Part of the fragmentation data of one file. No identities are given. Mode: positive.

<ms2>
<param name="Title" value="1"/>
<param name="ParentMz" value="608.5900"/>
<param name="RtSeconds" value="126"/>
<MZ>323.3283 340.8728 368.7185 517.2485 579.6998 580.6548 588.4049 589.3018 590.4100 591.4160</MZ>
<I>20 22 26 23 100 37 25 21 26 24</I>
</ms2>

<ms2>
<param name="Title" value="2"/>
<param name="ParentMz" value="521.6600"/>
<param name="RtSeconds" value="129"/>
<MZ>312.8363 401.7566 458.3555 463.3141 467.3084 474.3488 492.3808 493.1706 503.2135 507.8942</MZ>
<I>28 23 17 20 100 39 38 24 21 18</I>
</ms2>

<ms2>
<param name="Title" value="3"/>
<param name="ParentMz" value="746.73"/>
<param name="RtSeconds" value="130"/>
<MZ>547.8307 555.0879 556.0295 582.1677 659.5561 713.4332 726.4613 727.3951 728.3060 729.3130</MZ>
<I>11 100 16 13 8 11 14 20 19 22</I>
</ms2>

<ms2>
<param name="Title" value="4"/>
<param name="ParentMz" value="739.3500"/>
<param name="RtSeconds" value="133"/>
<MZ>541.0140 548.0948 555.0433 555.9695 559.3103 720.5524 721.4705 722.5052 736.5520 737.5599</MZ>
<I>20 45 100 20 28 32 39 29 67 32</I>
</ms2>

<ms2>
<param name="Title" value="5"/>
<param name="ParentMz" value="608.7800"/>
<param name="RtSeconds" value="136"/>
<MZ>312.8729 323.2593 517.2427 579.7189 580.7440 588.2738 589.2824 590.3595 591.3715 592.4263</MZ>
<I>19 17 25 100 23 21 24 23 20 15</I>
</ms2>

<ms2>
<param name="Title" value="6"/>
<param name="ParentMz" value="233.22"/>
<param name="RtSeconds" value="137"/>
<MZ>59.0148 115.0470 173.0340 175.0639 189.0524 203.2079 206.9208 213.0851 214.1349 215.0862</MZ>
<I>100 28 20 65 39 43 28 17 57 33</I>
</ms2>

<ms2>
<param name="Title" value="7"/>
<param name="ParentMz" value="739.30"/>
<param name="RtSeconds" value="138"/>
<MZ>546.0275 548.0808 555.0424 556.0205 559.2421 719.3101 720.4767 721.4401 722.3271 736.5875</MZ>
<I>20 48 100 20 20 27 35 29 30 48</I>
</ms2>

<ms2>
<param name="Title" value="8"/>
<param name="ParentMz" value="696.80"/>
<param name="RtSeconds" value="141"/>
<MZ>441.3385 517.2078 637.4883 666.7260 667.7416 676.4739 677.4354 678.5247 679.4558 680.4088</MZ>
<I>27 33 41 100 25 44 59 40 50 46</I>
</ms2>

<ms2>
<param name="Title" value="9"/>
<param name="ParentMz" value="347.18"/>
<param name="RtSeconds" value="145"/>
<MZ>173.1165 248.8570 289.1778 303.1012 317.0639 319.2165 327.0894 328.1520 329.1274 330.1979</MZ>
<I>44 60 100 31 46 56 67 59 73 37</I>
</ms2>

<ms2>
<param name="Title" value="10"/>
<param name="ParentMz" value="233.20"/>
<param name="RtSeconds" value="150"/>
<MZ>58.9537 115.0147 175.0186 189.0135 203.1507 207.0327 213.1033 214.0654 215.1214 216.1232</MZ>
<I>100 31 50 29 28 22 19 88 37 25</I>
</ms2>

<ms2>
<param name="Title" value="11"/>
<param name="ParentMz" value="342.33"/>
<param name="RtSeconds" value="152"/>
<MZ>295.2553 296.2816 306.1622 312.2220 312.8698 313.9603 323.4008 324.1920 325.1237 326.0939</MZ>
<I>35 7 7 7 51 9 15 100 32 12</I>
</ms2>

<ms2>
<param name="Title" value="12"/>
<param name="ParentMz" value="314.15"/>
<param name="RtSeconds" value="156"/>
<MZ>241.1618 267.1474 269.0777 284.0391 284.9892 287.1468 294.1089 295.1669 296.2020 297.2121</MZ>
<I>36 18 15 37 65 15 65 100 33 34</I>
</ms2>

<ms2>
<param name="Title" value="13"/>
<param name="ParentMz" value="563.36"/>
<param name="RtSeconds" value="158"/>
<MZ>536.0966 536.8096 541.3130 542.1320 543.2997 544.3736 545.3788 546.2958 547.3198 551.7318</MZ>
<I>47 20 46 49 50 27 36 100 20 81</I>
</ms2>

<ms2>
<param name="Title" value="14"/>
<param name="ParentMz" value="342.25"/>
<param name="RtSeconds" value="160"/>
<MZ>295.3005 296.2756 312.0542 312.8550 313.9112 323.1654 324.1354 325.0730 326.1093 327.0218</MZ>
<I>49 12 13 71 15 15 100 60 18 11</I>
</ms2>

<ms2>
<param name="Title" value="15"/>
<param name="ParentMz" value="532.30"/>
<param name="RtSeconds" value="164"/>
<MZ>362.4217 408.9880 474.5724 475.5372 481.3660 482.0881 516.8010 517.6526 521.8148 522.5179</MZ>
<I>15 16 100 14 15 14 16 9 26 24</I>
</ms2>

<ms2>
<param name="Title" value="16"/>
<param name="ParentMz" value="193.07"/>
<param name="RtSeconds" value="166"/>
<MZ>149.0504 152.0592 155.0457 160.9428 167.0762 172.1962 173.1308 174.1887 174.9923 182.1217</MZ>
<I>13 15 18 42 12 23 41 26 100 73</I>
</ms2>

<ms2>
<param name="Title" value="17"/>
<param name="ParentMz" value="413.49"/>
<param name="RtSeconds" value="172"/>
<MZ>321.2821 323.3187 324.3082 338.8421 340.1571 340.9481 341.9264 344.7327 394.4137 395.3607</MZ>
<I>32 100 18 17 22 92 17 10 10 11</I>
</ms2>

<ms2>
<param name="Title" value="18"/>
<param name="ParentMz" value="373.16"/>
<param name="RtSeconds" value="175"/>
<MZ>281.2853 282.1347 299.0786 312.9659 353.2598 355.0550 356.0427 357.0926 358.1037</MZ>
<I>4 3 3 2 6 100 34 22 5</I>
</ms2>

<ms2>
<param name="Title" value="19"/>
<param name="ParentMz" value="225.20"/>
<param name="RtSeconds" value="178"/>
<MZ>69.9619 182.1119 199.0572 205.0018 206.0687 207.0228 208.1571 209.0683 210.0492 211.0098</MZ>
<I>21 50 21 28 29 44 19 100 22 37</I>
</ms2>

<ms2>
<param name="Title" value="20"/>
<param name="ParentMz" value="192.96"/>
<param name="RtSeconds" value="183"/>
<MZ>147.0139 151.9997 155.0113 160.8655 172.1957 173.0177 174.0224 175.0862 182.0445 183.1198</MZ>
<I>11 15 23 40 19 42 18 100 76 13</I>
</ms2>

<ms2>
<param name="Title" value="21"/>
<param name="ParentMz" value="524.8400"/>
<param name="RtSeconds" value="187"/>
<MZ>362.4370 401.7638 467.5339 474.5623 506.2107 507.2455 508.4553 509.7153 510.5980 515.0876</MZ>
<I>18 14 100 47 13 13 22 20 13 52</I>
</ms2>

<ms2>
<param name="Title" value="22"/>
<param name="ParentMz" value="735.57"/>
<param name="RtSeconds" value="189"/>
<MZ>697.5338 699.3817 706.1447 711.6788 712.7804 715.3479 716.5057 717.5149 718.4021 719.3373</MZ>
<I>23 25 30 24 23 100 56 53 47 44</I>
</ms2>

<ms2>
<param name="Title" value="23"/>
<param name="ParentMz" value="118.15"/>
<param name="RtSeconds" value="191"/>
<MZ>58.9366 59.8945 69.9613 71.9655 73.0351 84.9282 88.9183 98.9270 100.9996 101.9291</MZ>
<I>100 6 3 55 8 5 4 50 8 5</I>
</ms2>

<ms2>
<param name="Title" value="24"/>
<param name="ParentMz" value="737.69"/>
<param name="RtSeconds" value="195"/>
<MZ>547.8810 555.0410 559.2820 573.7052 717.5428 718.4991 719.6405 720.5452 721.4681 735.5731</MZ>
<I>23 100 30 24 33 37 30 32 26 61</I>
</ms2>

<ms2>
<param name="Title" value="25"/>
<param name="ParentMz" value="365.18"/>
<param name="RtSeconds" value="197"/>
<MZ>185.1831 203.0840 305.1017 321.1696 335.1774 345.3084 346.3961 347.1312 348.2026 349.1332</MZ>
<I>16 100 75 21 19 27 27 85 29 13</I>
</ms2>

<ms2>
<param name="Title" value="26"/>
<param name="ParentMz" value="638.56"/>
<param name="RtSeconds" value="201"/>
<MZ>549.8205 577.2467 581.2194 582.2482 608.6859 609.6901 618.3079 619.4371 620.5022 621.4359</MZ>
<I>10 13 100 32 18 9 10 12 23 7</I>
</ms2>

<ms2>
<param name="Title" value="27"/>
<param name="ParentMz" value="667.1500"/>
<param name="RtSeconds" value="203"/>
<MZ>339.4051 368.2892 427.0064 605.2820 637.5211 638.2947 647.4578 648.5685 649.6328 650.5392</MZ>
<I>26 31 31 51 100 90 70 56 54 45</I>
</ms2>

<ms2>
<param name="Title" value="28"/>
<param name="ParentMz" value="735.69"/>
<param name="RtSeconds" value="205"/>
<MZ>699.5808 702.8954 710.8635 714.6772 715.3195 716.3031 717.5394 718.6290 719.5596 724.8939</MZ>
<I>26 28 30 27 60 100 75 52 26 22</I>
</ms2>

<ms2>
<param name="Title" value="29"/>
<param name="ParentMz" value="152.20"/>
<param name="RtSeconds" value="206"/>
<MZ>89.0644 95.0979 104.0581 109.0681 124.0461 125.0358 132.9850 133.9028 134.9579 135.9629</MZ>
<I>9 11 10 11 10 10 67 17 100 29</I>
</ms2>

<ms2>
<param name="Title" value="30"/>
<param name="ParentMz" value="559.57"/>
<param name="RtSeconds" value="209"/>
<MZ>469.3069 499.2378 536.7695 537.7491 540.5620 541.4815 542.3437 546.3556 548.4677 549.7968</MZ>
<I>27 55 75 32 69 47 36 92 100 28</I>
</ms2>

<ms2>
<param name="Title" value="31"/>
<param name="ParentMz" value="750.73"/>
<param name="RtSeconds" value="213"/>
<MZ>504.4380 719.2936 720.2914 721.6119 728.6869 729.5750 730.3372 731.2942 732.5602 733.6154</MZ>
<I>53 66 61 34 71 34 68 60 100 93</I>
</ms2>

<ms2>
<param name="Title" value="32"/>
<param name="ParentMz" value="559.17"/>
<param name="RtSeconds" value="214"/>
<MZ>469.2973 499.2573 536.1642 537.0425 540.4865 541.4948 545.9596 546.8260 547.8239 548.6083</MZ>
<I>21 43 41 58 50 48 34 42 100 68</I>
</ms2>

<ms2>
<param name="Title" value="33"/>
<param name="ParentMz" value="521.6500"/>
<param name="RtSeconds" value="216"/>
<MZ>312.8918 463.3743 467.3407 474.4076 492.4355 493.1391 502.2338 503.2006 504.2074 509.9263</MZ>
<I>29 18 100 35 19 22 21 22 20 22</I>
</ms2>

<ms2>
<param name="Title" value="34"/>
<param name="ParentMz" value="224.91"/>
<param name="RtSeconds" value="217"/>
<MZ>70.0764 195.0937 197.1283 201.9999 205.1475 206.1441 207.1111 208.2541 209.0900 210.9540</MZ>
<I>24 25 23 22 34 45 43 35 100 45</I>
</ms2>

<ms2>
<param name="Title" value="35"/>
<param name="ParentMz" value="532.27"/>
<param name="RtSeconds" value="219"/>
<MZ>408.8561 409.4600 471.1992 474.5591 475.5110 488.2408 513.2328 517.1129 522.0803 522.9960</MZ>
<I>10 8 10 100 12 5 5 15 48 6</I>
</ms2>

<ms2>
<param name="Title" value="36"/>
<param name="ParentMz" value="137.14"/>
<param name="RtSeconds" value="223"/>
<MZ>80.9242 93.0377 95.0823 106.9848 107.9905 109.0819 116.9885 118.9033 119.9527 120.9781</MZ>
<I>13 9 13 24 12 11 13 100 57 20</I>
</ms2>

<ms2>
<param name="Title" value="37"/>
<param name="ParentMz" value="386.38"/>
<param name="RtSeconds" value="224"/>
<MZ>295.2444 296.2739 312.7896 313.9139 314.8701 331.0020 366.2383 367.1944 368.2323 369.2121</MZ>
<I>50 11 100 20 3 4 3 6 5 4</I>
</ms2>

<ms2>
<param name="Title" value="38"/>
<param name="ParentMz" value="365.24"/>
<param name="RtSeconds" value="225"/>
<MZ>185.0858 203.1191 245.1318 305.0090 320.3767 321.2297 345.2212 346.2178 347.2084 348.2329</MZ>
<I>19 93 16 69 14 23 34 26 100 33</I>
</ms2>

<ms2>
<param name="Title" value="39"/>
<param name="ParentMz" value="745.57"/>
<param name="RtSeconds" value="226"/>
<MZ>546.5375 547.9945 555.0544 581.1112 582.2411 725.4363 726.4462 727.4059 728.3840 729.2344</MZ>
<I>12 16 100 14 14 16 16 19 17 16</I>
</ms2>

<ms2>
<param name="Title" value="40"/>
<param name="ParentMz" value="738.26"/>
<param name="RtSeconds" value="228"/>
<MZ>547.7963 554.9412 555.5739 574.1327 575.1962 718.5022 719.3601 720.3240 721.2480 735.6053</MZ>
<I>24 63 28 26 17 29 22 18 36 100</I>
</ms2>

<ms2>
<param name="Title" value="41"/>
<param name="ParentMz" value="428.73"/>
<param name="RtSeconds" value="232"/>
<MZ>321.0005 340.9894 358.7800 367.0864 368.1082 372.9318 409.3182 410.2787 411.2064 417.9479</MZ>
<I>15 18 65 100 16 21 23 16 15 13</I>
</ms2>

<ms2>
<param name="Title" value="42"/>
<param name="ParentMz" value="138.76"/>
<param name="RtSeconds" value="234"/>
<MZ>81.0145 94.9669 109.0834 110.0366 110.9680 118.9487 119.9635 120.9642 121.9497 137.0378</MZ>
<I>22 29 11 15 13 92 79 100 20 12</I>
</ms2>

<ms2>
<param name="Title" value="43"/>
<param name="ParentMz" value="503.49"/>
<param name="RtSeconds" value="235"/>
<MZ>383.1839 413.3403 441.1831 443.1709 444.1408 483.3076 484.2847 485.2948 486.3093 492.3871</MZ>
<I>27 26 51 100 26 22 23 21 38 16</I>
</ms2>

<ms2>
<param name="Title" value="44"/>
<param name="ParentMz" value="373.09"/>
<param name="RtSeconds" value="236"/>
<MZ>281.2097 282.1060 283.2016 298.9952 353.3107 355.0753 356.1133 357.0571 358.0929</MZ>
<I>4 2 2 2 6 100 31 22 4</I>
</ms2>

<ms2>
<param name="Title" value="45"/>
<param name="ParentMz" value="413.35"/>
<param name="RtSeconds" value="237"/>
<MZ>321.3076 322.2457 323.2971 324.2661 338.7895 340.2822 340.9900 341.9204 344.7203 394.2673</MZ>
<I>33 9 100 17 14 35 71 14 9 9</I>
</ms2>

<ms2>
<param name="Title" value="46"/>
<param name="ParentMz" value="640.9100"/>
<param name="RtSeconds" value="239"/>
<MZ>550.0723 581.3136 582.3121 583.2955 609.6290 620.2696 621.2334 622.4409 623.3246 629.5188</MZ>
<I>20 20 100 22 25 40 50 18 22 26</I>
</ms2>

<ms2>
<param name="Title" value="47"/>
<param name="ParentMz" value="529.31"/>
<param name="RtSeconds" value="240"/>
<MZ>362.4408 409.0127 465.2798 465.9210 471.1114 474.5082 481.5382 507.7452 513.0254 517.0919</MZ>
<I>17 19 14 6 8 100 22 5 6 14</I>
</ms2>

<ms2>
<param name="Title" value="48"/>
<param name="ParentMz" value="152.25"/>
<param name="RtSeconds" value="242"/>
<MZ>95.1322 107.0976 109.0776 123.0946 124.0314 125.1109 133.0063 134.9808 135.9344 142.9188</MZ>
<I>8 7 10 9 9 10 57 100 28 8</I>
</ms2>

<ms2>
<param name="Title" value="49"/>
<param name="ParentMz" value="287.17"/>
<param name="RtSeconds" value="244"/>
<MZ>269.1992 270.1477 271.0448</MZ>
<I>100 26 16</I>
</ms2>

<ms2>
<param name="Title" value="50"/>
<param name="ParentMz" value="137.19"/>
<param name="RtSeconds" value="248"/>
<MZ>81.0089 92.9080 95.0866 100.9755 108.0386 108.9667 110.0254 118.9533 119.9522 121.0647</MZ>
<I>11 13 13 9 8 13 11 100 52 19</I>
</ms2>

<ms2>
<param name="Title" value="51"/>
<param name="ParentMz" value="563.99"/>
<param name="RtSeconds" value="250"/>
<MZ>432.2874 449.3979 541.5456 544.4490 545.3876 546.3218 547.2858 551.0240 551.7301 553.1517</MZ>
<I>29 21 100 34 82 67 46 25 73 20</I>
</ms2>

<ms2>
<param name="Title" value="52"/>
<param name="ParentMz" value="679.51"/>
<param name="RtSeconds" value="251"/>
<MZ>641.2435 643.4218 649.4664 659.3585 660.3788 661.4420 662.5682 663.5251 669.2993 677.5089</MZ>
<I>25 22 24 63 57 100 61 23 21 50</I>
</ms2>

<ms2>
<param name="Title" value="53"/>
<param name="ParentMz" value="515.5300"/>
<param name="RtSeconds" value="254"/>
<MZ>457.2573 467.3779 489.2502 494.4603 495.4155 496.2317 497.2737 498.3663 499.3802 506.0462</MZ>
<I>22 34 100 27 28 30 39 43 32 31</I>
</ms2>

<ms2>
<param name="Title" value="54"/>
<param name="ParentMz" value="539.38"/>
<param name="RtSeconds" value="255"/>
<MZ>415.9825 417.9894 472.5051 481.5417 482.4732 483.1794 519.3691 524.0277 529.0646 529.9957</MZ>
<I>17 4 5 100 7 4 3 12 38 3</I>
</ms2>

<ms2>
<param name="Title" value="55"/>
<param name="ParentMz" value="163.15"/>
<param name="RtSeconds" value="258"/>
<MZ>84.0666 86.9614 102.0851 126.0287 133.1096 134.0466 135.1251 144.0086 144.9768 152.0769</MZ>
<I>3 10 3 4 4 8 4 100 17 5</I>
</ms2>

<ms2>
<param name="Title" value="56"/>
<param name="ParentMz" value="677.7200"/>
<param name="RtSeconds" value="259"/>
<MZ>545.3727 621.4829 648.4691 657.3818 658.5132 659.5350 660.4193 661.4115 666.6313 675.5729</MZ>
<I>31 30 26 86 100 70 55 84 33 26</I>
</ms2>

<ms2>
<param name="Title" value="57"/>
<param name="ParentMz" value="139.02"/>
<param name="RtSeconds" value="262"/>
<MZ>81.0579 94.9934 109.0491 110.0365 111.0285 118.9573 119.9600 120.9368 121.9963 136.9932</MZ>
<I>10 21 8 9 10 66 51 100 19 9</I>
</ms2>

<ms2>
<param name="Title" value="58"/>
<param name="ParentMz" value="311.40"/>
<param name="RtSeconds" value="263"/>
<MZ>166.1021 265.2421 282.3345 283.1744 291.3337 292.1866 293.2083 294.2521 300.3023 301.0859</MZ>
<I>28 36 46 66 40 100 71 43 44 33</I>
</ms2>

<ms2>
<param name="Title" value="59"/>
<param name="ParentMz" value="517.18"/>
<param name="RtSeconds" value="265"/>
<MZ>457.2100 467.5402 489.2354 497.2746 498.1843 499.1648 500.3117 503.8611 506.1349 508.1006</MZ>
<I>45 41 100 37 30 37 32 59 52 40</I>
</ms2>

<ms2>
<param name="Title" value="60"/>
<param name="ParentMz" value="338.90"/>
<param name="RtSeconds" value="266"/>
<MZ>159.0136 259.1468 278.9911 309.2851 319.1808 320.1880 321.2634 322.2404 323.0730 325.0154</MZ>
<I>40 24 23 24 100 37 84 42 47 96</I>
</ms2>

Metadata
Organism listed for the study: Data from multiple bacteria
Instrument: LTQ FT
Preparation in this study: Direct infusion of bacterial extracts or nanoDESI-MS/MS sampling from agar cultures on LTQ FT instrument.
Method: direct infusion of extract, LTQ FT
Data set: Molecular networking as a dereplication strategy -Figure 4
